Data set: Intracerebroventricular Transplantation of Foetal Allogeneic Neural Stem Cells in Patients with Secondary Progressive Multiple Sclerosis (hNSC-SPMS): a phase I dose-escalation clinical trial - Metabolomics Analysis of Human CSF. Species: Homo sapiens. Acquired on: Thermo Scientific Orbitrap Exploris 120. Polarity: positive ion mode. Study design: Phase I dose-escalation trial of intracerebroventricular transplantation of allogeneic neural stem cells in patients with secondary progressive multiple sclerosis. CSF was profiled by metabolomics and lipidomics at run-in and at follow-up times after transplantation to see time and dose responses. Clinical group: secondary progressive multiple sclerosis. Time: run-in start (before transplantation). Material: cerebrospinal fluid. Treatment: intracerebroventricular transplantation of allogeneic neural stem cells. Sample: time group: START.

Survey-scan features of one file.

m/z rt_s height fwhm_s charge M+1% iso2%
110.5218 187 5.6e4 4 - - -
113.0711 187 4.7e5 1 - - -
83.0605 187 2.9e5 4 - - -
429.0888 187 2.6e5 2 1 27 20
87.0918 187 1.2e5 5 - - -
101.0711 187 7.6e4 5 - - -
455.3345 188 6.7e5 1 1 27 -
447.0997 188 3.9e5 1 1 34 21
469.0814 188 9.2e4 2 - - -
820.5825 188 9.0e4 10 - - -
124.0870 188 3.7e5 2 - - -
369.2976 188 1.4e5 2 - - -
769.5606 188 1.3e5 7 - - -
617.4239 188 9.6e4 1 - - -
612.4687 188 6.6e4 2 - - -
158.0964 188 9.3e4 19 - - -
854.2101 188 7.2e4 2 - - -
552.1971 188 2.9e5 2 1 50 21
781.1883 188 1.5e5 3 1 69 60
859.1652 188 1.3e5 2 1 81 50
557.1528 188 8.4e4 3 1 38 -
573.3977 189 2.4e5 2 1 31 -
709.1486 189 1.8e5 2 1 48 -
568.4421 189 1.2e5 1 1 31 -
776.2329 189 1.4e5 3 1 67 48
828.5611 189 5.3e4 10 - - -
216.9227 189 9.5e4 14 - - -
103.9555 190 5.4e5 2 - - -
529.3714 190 3.8e5 2 1 32 -
105.9537 190 2.6e5 1 - - -
524.4160 190 1.0e5 2 - - -
521.2037 190 3.9e5 2 1 29 17
543.3869 190 5.4e4 1 - - -
110.5218 190 5.4e4 4 - - -
485.3451 190 6.3e5 2 1 27 -
244.1908 190 2.5e5 2 1 12 -
480.3899 190 7.6e4 2 1 38 -
209.1536 190 6.8e4 1 - - -
228.1958 190 3.7e5 2 1 14 -
408.3086 190 3.0e5 2 1 28 -
226.1802 190 2.3e5 2 1 14 -
615.1433 190 1.5e5 2 - - -
441.3189 191 6.5e5 2 1 25 -
110.0202 191 5.5e5 23 - - -
499.3609 191 1.1e5 1 - - -
597.1166 191 1.1e5 1 1 44 -
436.3635 191 1.1e5 2 - - -
455.3345 191 1.5e5 2 1 20 -
397.2925 191 1.5e5 2 1 23 -
913.1984 191 1.4e5 3 - - -
571.1682 191 1.2e5 1 1 48 21
919.1527 191 5.3e4 2 1 43 -
362.9265 192 4.4e5 11 - - -
184.9855 192 6.2e4 22 - - -
411.3082 192 6.1e4 2 - - -
764.1603 192 6.0e4 1 1 50 37
498.9015 192 1.5e5 11 - - -
154.9902 192 1.1e5 23 - - -
540.8898 192 5.2e4 11 - - -
294.9390 193 2.4e5 11 - - -
124.0871 193 5.7e5 1 - - -
113.0711 193 4.0e5 1 - - -
87.0918 193 1.6e5 2 - - -
182.9851 193 1.2e5 23 - - -
101.0712 193 1.1e5 1 - - -
566.8890 193 8.4e4 12 - - -
354.3368 193 5.5e4 2 - - -
125.0711 193 5.4e4 2 - - -
472.9021 193 5.2e4 11 - - -
103.9555 193 4.6e5 2 - - -
334.3106 193 2.1e5 2 1 23 -
597.1168 193 7.3e4 4 - - -
313.2738 194 1.4e5 2 - - -
840.1577 194 5.4e4 1 - - -
521.2036 194 1.0e5 1 1 50 -
845.1135 194 6.8e4 2 1 67 62
579.1061 194 7.3e4 5 1 45 -
83.0605 194 4.1e5 1 - - -
163.0978 194 1.1e5 4 - - -
859.1642 194 9.0e4 2 - - -
248.1476 194 8.6e4 2 - - -
860.1651 194 8.5e4 2 1 80 41
595.1558 194 7.7e4 3 - - -
917.1531 194 6.8e4 4 1 90 -
165.1135 194 5.7e4 3 - - -
124.0871 195 6.7e5 1 - - -
113.0711 195 5.6e5 1 - - -
797.3797 195 1.0e5 2 1 63 -
799.1627 195 8.7e4 2 1 77 57
672.2394 195 8.4e4 4 1 33 -
101.0712 195 5.8e4 4 - - -
82.0526 195 5.6e4 4 - - -
140.0683 195 1.8e5 2 - - -
479.3709 195 9.1e4 2 - - -
932.2053 195 6.0e4 3 - - -
931.2050 195 6.0e4 3 - - -
630.1746 195 4.5e5 2 1 47 31
703.1174 195 1.9e5 2 1 56 39
639.1011 195 1.0e5 2 1 65 34
725.0993 195 5.2e4 2 1 51 -
635.1301 195 5.1e5 2 1 50 34
657.1132 195 1.2e5 2 1 43 29
783.1673 196 2.4e5 2 1 67 53
763.0840 196 1.9e5 2 1 66 52
334.3105 196 1.6e5 2 1 27 -
655.1042 196 1.1e5 2 1 57 -
778.2119 196 9.1e4 2 1 66 39
669.2415 196 6.8e5 3 1 55 29
664.2861 196 4.5e5 3 1 54 33
105.9537 196 2.2e5 8 - - -
702.2141 196 6.8e5 3 1 57 44
103.9555 196 3.6e5 3 - - -
708.1701 196 2.2e5 4 1 70 34
667.1769 197 2.6e5 3 - - -
775.1568 197 1.9e5 2 1 47 47
669.1740 197 8.8e4 3 1 45 -
124.0871 197 4.4e5 1 - - -
114.0735 197 1.9e5 3 - - -
912.1975 197 1.5e5 3 1 90 75
858.1862 197 6.4e4 2 - - -
852.2300 197 5.5e4 2 - - -
617.1196 197 5.8e5 4 - - -
845.1136 197 1.1e5 1 - - -
270.9779 198 9.7e4 2 - - -
618.1205 198 5.2e5 2 1 37 48
704.1368 198 4.4e5 2 1 42 -
225.0429 198 2.3e5 3 - - -
597.1351 198 1.4e5 4 - - -
149.0449 198 2.8e5 2 - - -
659.1271 198 1.6e5 1 - - -
73.0465 198 1.5e5 3 - - -
299.0618 199 6.0e5 2 - - -
429.0887 199 5.0e5 2 1 27 -
373.0807 199 3.8e5 2 - - -
207.0325 199 2.9e5 2 - - -
654.2102 199 2.8e5 3 - - -
298.0818 199 2.5e5 3 - - -
375.0950 199 2.0e5 3 - - -
243.0712 199 1.5e5 2 - - -
618.1278 199 6.1e5 2 1 56 41
322.0777 199 4.3e5 2 - - -
264.0902 199 3.9e5 3 - - -
167.0554 199 3.6e5 2 - - -
281.0519 199 3.5e5 2 - - -
769.1253 199 3.4e5 3 1 60 43
249.0585 199 3.0e5 2 - - -
299.0795 199 2.7e5 2 - - -
596.1378 199 2.1e5 5 - - -
190.0713 199 1.9e5 2 - - -
665.0881 199 1.7e5 3 - - -
382.0446 199 1.5e5 3 - - -
308.0257 199 7.2e5 2 - - -
658.1310 199 4.9e5 2 - - -
359.0284 199 4.0e5 2 - - -
242.0738 199 3.4e5 3 - - -
652.1225 199 3.4e5 2 - - -
615.1433 199 3.3e5 3 - - -
130.1591 199 2.2e5 5 - - -
808.0769 199 1.6e5 3 - - -
616.1412 200 3.1e5 3 - - -
247.1666 200 3.0e5 25 - - -
102.1279 200 2.9e5 6 - - -
702.2142 200 1.9e5 2 - - -
520.1395 200 1.6e5 6 - - -
447.0995 200 1.5e5 1 - - -
807.0685 200 1.1e5 1 - - -
554.1762 200 6.9e5 17 1 40 -
114.0735 200 1.4e5 2 - - -
145.9792 200 1.4e5 2 - - -
174.1277 200 1.4e5 2 - - -
69.0446 200 1.2e5 7 - - -
877.5738 200 1.1e5 1 - - -
170.0963 200 1.1e5 2 - - -
158.0964 200 9.7e4 1 - - -
704.2122 200 9.0e4 2 - - -
913.1998 200 8.2e4 1 - - -
687.1827 201 9.9e4 2 - - -
745.1546 201 1.4e5 8 1 51 51
688.1808 201 8.0e4 1 - - -
790.5727 201 7.8e4 5 - - -
147.9774 201 7.0e4 1 - - -
113.0711 201 6.3e5 1 - - -
780.1912 201 6.1e5 2 1 67 49
124.0870 201 5.1e5 1 - - -
83.0605 201 4.9e5 2 - - -
693.1177 201 1.1e5 2 1 69 -
82.0481 201 7.5e4 2 - - -
88.0758 201 6.3e4 1 - - -
932.2035 201 5.8e4 1 - - -
125.0710 201 5.4e4 1 - - -
267.2683 202 1.0e5 2 - - -
381.2976 202 7.9e5 2 1 24 -
739.6068 202 1.4e5 2 1 48 -
248.1476 202 1.4e5 3 - - -
449.2854 202 7.5e4 2 - - -
565.4294 202 5.3e4 2 2 82 -
386.2751 203 9.9e4 2 2 71 -
124.0871 203 2.6e5 1 - - -
140.0683 203 1.8e5 4 - - -
561.1281 203 3.8e5 21 - - -
147.9836 203 3.2e5 1 - - -
845.1129 203 1.9e5 2 1 72 49
767.1362 203 1.7e5 2 1 78 -
223.0637 204 4.4e5 3 - - -
103.9555 204 3.0e5 1 - - -
806.2447 204 8.6e4 1 1 55 -
465.1274 204 6.5e4 2 - - -
817.1937 204 3.1e5 5 1 81 57
619.0987 204 2.5e5 2 1 48 37
614.1433 204 2.0e5 2 1 55 38
841.1578 204 8.7e4 2 - - -
805.1499 204 8.0e4 1 1 79 60
153.1134 204 7.6e4 3 - - -
880.2642 204 7.4e4 2 1 81 55
556.1726 204 1.8e5 17 - - -
626.2160 204 1.1e5 3 1 51 -
840.1576 204 1.0e5 2 - - -
842.1583 204 8.1e4 2 1 45 -
649.1245 204 7.8e4 2 - - -
654.0041 204 6.5e4 2 3 62 -
145.9855 204 8.0e5 16 - - -
103.9555 204 3.9e5 1 - - -
105.9537 204 1.9e5 5 - - -
480.1574 204 9.0e4 22 1 34 -
769.5610 204 7.2e4 16 - - -
769.5938 204 5.3e4 8 - - -
125.0711 205 5.7e4 2 - - -
99.0555 205 5.6e5 1 - - -
124.0871 205 5.1e5 1 - - -
707.1695 205 4.9e5 3 1 56 44
113.0711 205 4.4e5 2 - - -
83.0605 205 4.4e5 3 - - -
702.2141 205 3.4e5 3 1 69 42
123.0792 205 2.3e5 1 - - -
82.0527 205 6.0e4 3 - - -
559.0957 206 8.7e4 2 1 39 -
103.9556 206 3.5e5 4 - - -
675.4235 206 3.5e5 4 1 48 13
670.4683 206 2.6e5 3 1 44 12
521.1185 206 6.8e4 2 1 39 -
554.1400 206 6.3e4 2 - - -
110.5219 206 5.3e4 6 - - -
653.6696 206 5.2e4 4 - - -
835.1238 207 1.8e5 3 1 61 51
727.1435 207 7.6e4 4 - - -
85.0762 207 7.5e5 4 - - -
110.0715 207 1.5e5 4 - - -
101.0712 207 1.3e5 3 - - -
112.0871 207 7.5e4 6 - - -
101.0348 207 6.7e4 4 - - -
859.1292 207 5.2e4 3 1 77 65
912.1979 208 8.1e5 3 1 81 68
917.1532 208 6.0e5 3 1 77 60
878.1608 208 8.6e4 3 1 76 47
728.1439 208 6.1e4 3 - - -
83.0605 208 4.7e5 2 - - -
693.1175 208 1.5e5 3 1 57 43
124.0870 208 4.2e5 2 - - -
113.0711 208 4.2e5 2 - - -
877.1605 208 9.0e4 3 - - -
688.1620 208 8.9e4 3 1 65 46
111.0919 208 8.9e4 2 - - -
854.1746 208 5.9e4 3 - - -
87.0918 208 1.5e5 2 - - -
776.2327 209 6.4e4 8 1 70 -
779.2125 209 8.1e5 2 1 69 31
760.2016 209 6.0e4 5 1 51 31
799.1416 209 5.9e4 2 1 58 66
103.9556 210 3.5e5 2 - - -
170.0964 210 9.7e4 18 - - -
110.5218 210 5.4e4 4 - - -
87.0918 210 2.2e5 1 - - -
743.2605 210 2.0e5 4 1 68 -
125.0711 210 6.4e4 5 - - -
738.3050 211 1.5e5 4 1 57 38
945.2000 211 8.5e4 8 - - -
745.2591 211 9.1e4 4 - - -
821.0851 211 6.8e4 14 1 46 -
124.0870 211 4.0e5 1 - - -
889.2334 212 1.5e5 7 - - -
951.2864 212 6.9e4 2 - - -
770.0625 212 6.8e4 17 - - -
950.2859 212 5.2e4 6 - - -
87.0917 212 1.6e5 2 - - -
529.0847 212 1.2e5 3 - - -
698.4996 212 6.6e4 4 1 50 -
947.1988 212 6.5e4 8 - - -
767.1362 212 3.7e5 3 1 68 48
765.1787 212 1.2e5 3 - - -
524.1293 212 9.1e4 3 - - -
946.2006 212 6.7e4 8 - - -
952.3041 212 5.3e4 7 - - -
762.1808 213 4.1e5 4 1 70 -
103.9556 213 3.9e5 2 - - -
890.2341 213 1.2e5 7 - - -
703.4551 213 1.2e5 4 1 51 -
891.2320 213 1.1e5 7 1 53 40
784.0784 213 9.5e4 16 - - -
688.2168 213 6.6e4 5 - - -
431.0680 213 5.7e4 2 - - -
953.3040 213 5.3e4 4 - - -
83.0605 213 6.1e5 2 - - -
124.0871 213 5.6e5 1 - - -
113.0711 213 5.2e5 1 - - -
593.1580 213 2.1e5 3 1 49 39
163.0978 213 1.1e5 3 - - -
284.2948 213 3.9e5 2 1 20 -
929.2668 213 1.6e5 7 - - -
667.1770 213 1.4e5 4 1 55 32
727.1437 213 7.2e4 2 1 65 -
780.1914 213 6.1e5 2 1 76 56
687.2195 214 7.4e4 5 - - -
935.2214 214 1.0e5 7 - - -
771.0699 214 7.0e4 12 1 37 -
691.1747 214 1.0e5 4 1 54 -
158.9641 215 6.7e5 20 1 3 -
430.9139 215 5.2e5 17 1 9 -
124.0871 215 3.9e5 2 - - -
83.0605 215 3.2e5 2 - - -
87.0918 215 1.7e5 2 - - -
686.2191 215 1.5e5 5 - - -
362.9265 215 5.8e5 17 - - -
103.9556 215 3.6e5 2 - - -
294.9390 215 3.5e5 17 - - -
702.8642 215 5.8e4 12 - - -
642.2109 215 5.8e4 2 - - -
785.1660 215 5.5e4 3 1 65 -
135.0030 215 1.1e5 17 - - -
770.5675 215 9.1e4 15 - - -
216.9227 215 9.9e4 19 - - -
647.1664 215 6.0e4 2 1 59 -
718.2092 216 6.4e5 2 1 58 44
103.9554 216 3.6e5 2 - - -
498.9015 216 2.4e5 13 - - -
809.0842 216 6.7e4 9 - - -
147.9774 216 6.6e4 18 - - -
783.0688 216 7.2e4 16 - - -
124.0871 217 3.4e5 1 - - -
113.0711 217 3.1e5 1 - - -
83.0605 217 2.1e5 1 - - -
472.9021 217 7.8e4 12 - - -
610.1846 218 1.7e5 7 1 50 37
171.1492 218 7.2e4 18 - - -
536.1657 218 4.5e5 4 1 38 24
541.1212 218 1.1e5 5 1 47 30
270.9778 218 8.0e4 17 - - -
669.1564 218 4.6e5 2 1 65 40
693.1172 219 1.7e5 2 1 51 46
87.0918 219 1.5e5 3 - - -
767.1366 219 1.3e5 3 - - -
124.0871 219 5.3e5 2 - - -
762.1812 219 3.0e5 3 1 68 44
688.1615 219 1.7e5 2 1 64 39
793.5598 219 1.0e5 18 - - -
817.2793 219 5.4e4 4 - - -
83.0605 219 5.6e5 1 - - -
98.5122 219 2.9e5 19 - - -
101.0711 219 1.3e5 2 - - -
768.1364 219 1.1e5 2 1 63 -
165.1135 219 7.5e4 1 - - -
765.1783 220 6.0e4 3 - - -
110.5214 220 5.9e4 8 - - -
917.5311 220 6.3e4 15 - - -
100.1123 220 6.1e4 18 - - -
310.3105 220 5.0e5 2 1 18 -
89.5068 220 1.8e5 18 - - -
141.1023 220 9.9e4 3 - - -
299.2580 220 6.8e4 2 - - -
389.1119 221 4.1e5 4 - - -
79.0291 221 1.2e5 5 - - -
767.1644 221 1.2e5 4 - - -
852.1725 221 9.7e4 4 - - -
745.1532 221 7.2e4 4 - - -
141.9587 221 6.2e4 11 - - -
341.0180 221 6.2e4 4 - - -
223.0637 221 7.8e5 4 - - -
780.1917 221 5.8e5 2 - - -
429.0889 221 4.4e5 3 - - -
849.1759 221 3.4e5 3 1 80 -
799.1597 221 3.3e5 7 - - -
359.0286 221 2.1e5 4 - - -
300.0611 221 1.6e5 2 - - -
167.0554 221 1.3e5 5 - - -
768.1605 221 1.2e5 3 - - -
645.4542 221 1.2e5 1 - - -
391.1087 221 9.7e4 2 - - -
299.0795 221 8.8e4 2 - - -
801.1575 221 8.7e4 3 - - -
431.0858 221 8.7e4 4 - - -
761.2096 221 8.4e4 4 - - -
309.0253 221 8.2e4 3 - - -
82.0481 221 6.8e4 6 - - -
128.9044 221 6.7e4 2 - - -
324.0748 221 6.0e4 2 - - -
407.5666 221 5.5e4 4 - - -
297.0825 221 7.3e5 3 - - -
248.0589 221 4.4e5 4 - - -
373.0980 221 4.1e5 3 1 25 -
725.1633 221 3.9e5 3 1 66 47
322.0777 221 3.5e5 2 - - -
